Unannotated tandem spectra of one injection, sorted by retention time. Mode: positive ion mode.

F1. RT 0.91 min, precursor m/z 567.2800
# m/z, intensidade
567.276, 999
424.180, 210
468.206, 179
523.251, 163
380.155, 97
327.129, 68
371.154, 45
283.102, 45
325.148, 43
281.123, 25
479.224, 23
191.043, 22
84.081, 18
294.141, 17
309.115, 16
208.069, 16
252.094, 14
179.044, 13
110.072, 13
323.132, 12
353.142, 11
109.874, 10

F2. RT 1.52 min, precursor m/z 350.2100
# m/z, intensidade
350.206, 999
253.152, 452
138.053, 352
164.068, 27
140.068, 27
154.084, 27
251.137, 14
136.076, 12
86.097, 12
84.081, 6

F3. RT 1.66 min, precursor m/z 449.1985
# m/z, intensidade
449.200, 999
350.133, 498
306.106, 182
253.080, 106
138.053, 49
237.121, 44
405.172, 41
104.053, 30
209.054, 25
129.103, 25
332.122, 24
235.069, 23
84.081, 23
86.098, 21
110.071, 19
288.096, 17
185.093, 15
116.072, 13
352.184, 13
203.103, 10
84.045, 9
279.136, 6

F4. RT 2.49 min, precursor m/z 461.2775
# m/z, intensidade
461.277, 999
364.222, 324
251.135, 152
348.190, 73
318.215, 64
138.050, 51
110.069, 48
154.082, 44
223.156, 33
233.126, 29
364.185, 25
346.211, 17
246.122, 16
346.173, 16
178.134, 12
219.111, 11
433.284, 11
328.199, 10
318.179, 9
265.117, 9
110.078, 8
138.063, 7

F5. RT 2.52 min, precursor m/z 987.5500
# m/z, intensidade
987.547, 999
483.254, 156
549.269, 101
799.987, 81
603.903, 81
86.097, 80
244.130, 80
500.574, 77
435.206, 75
441.695, 75
301.329, 70
371.382, 69
166.190, 67
216.020, 67

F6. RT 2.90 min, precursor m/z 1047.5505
# m/z, intensidade
1047.548, 999
918.507, 155
534.306, 136
647.384, 67
692.407, 39
521.467, 37
425.246, 36
563.116, 35
948.496, 34
559.629, 32
206.129, 32
115.925, 30
223.785, 28

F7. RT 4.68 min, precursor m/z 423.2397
# m/z, intensidade
423.241, 999
251.125, 152
195.099, 126
109.101, 19
173.117, 18
229.144, 16
176.933, 10
76.977, 9

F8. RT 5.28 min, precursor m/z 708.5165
# m/z, intensidade
495.266, 999
607.393, 956
439.204, 642
551.329, 638
663.454, 601
383.142, 300
327.079, 113
299.257, 95
567.514, 71
383.061, 59

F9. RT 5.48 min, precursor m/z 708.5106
# m/z, intensidade
495.267, 999
607.392, 683
551.328, 589
439.204, 581
663.456, 510
383.142, 341
341.269, 192
327.077, 130
299.258, 60
567.511, 30
663.349, 25
327.289, 20
109.102, 18
81.070, 17
398.122, 15
470.807, 15
77.876, 15
297.244, 14
212.918, 14
271.732, 14
155.010, 13
214.235, 13

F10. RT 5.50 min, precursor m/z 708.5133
# m/z, intensidade
495.267, 999
439.204, 618
607.392, 578
551.329, 541
663.455, 413
383.142, 321
327.078, 143
341.270, 55
567.519, 26

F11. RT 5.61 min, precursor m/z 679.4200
# m/z, intensidade
679.421, 999
582.246, 336
638.309, 177
526.186, 135
538.491, 125
337.025, 78
525.184, 35
581.243, 32
338.027, 32
393.087, 28
469.119, 23
156.895, 18
83.050, 16
414.741, 16
220.055, 16
147.118, 15

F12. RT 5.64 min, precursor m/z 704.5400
# m/z, intensidade
322.165, 999
462.286, 987
350.160, 909
286.143, 846
304.154, 742
434.291, 529
190.123, 414
245.118, 407
607.390, 194
226.123, 179
551.327, 177
495.267, 173
276.159, 172
592.401, 171
217.122, 162
188.108, 115
574.410, 80
227.106, 76
546.417, 70
258.148, 52
199.114, 47
240.140, 47

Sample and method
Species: Bacillus subtilis
Instrument: Q Exactive
Preparation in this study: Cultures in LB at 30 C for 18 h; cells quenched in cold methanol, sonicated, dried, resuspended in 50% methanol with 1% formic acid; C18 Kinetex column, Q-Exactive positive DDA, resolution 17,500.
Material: whole cells
Medium: LB
Study: Bacilus subtilis fungus interaction II
Keywords: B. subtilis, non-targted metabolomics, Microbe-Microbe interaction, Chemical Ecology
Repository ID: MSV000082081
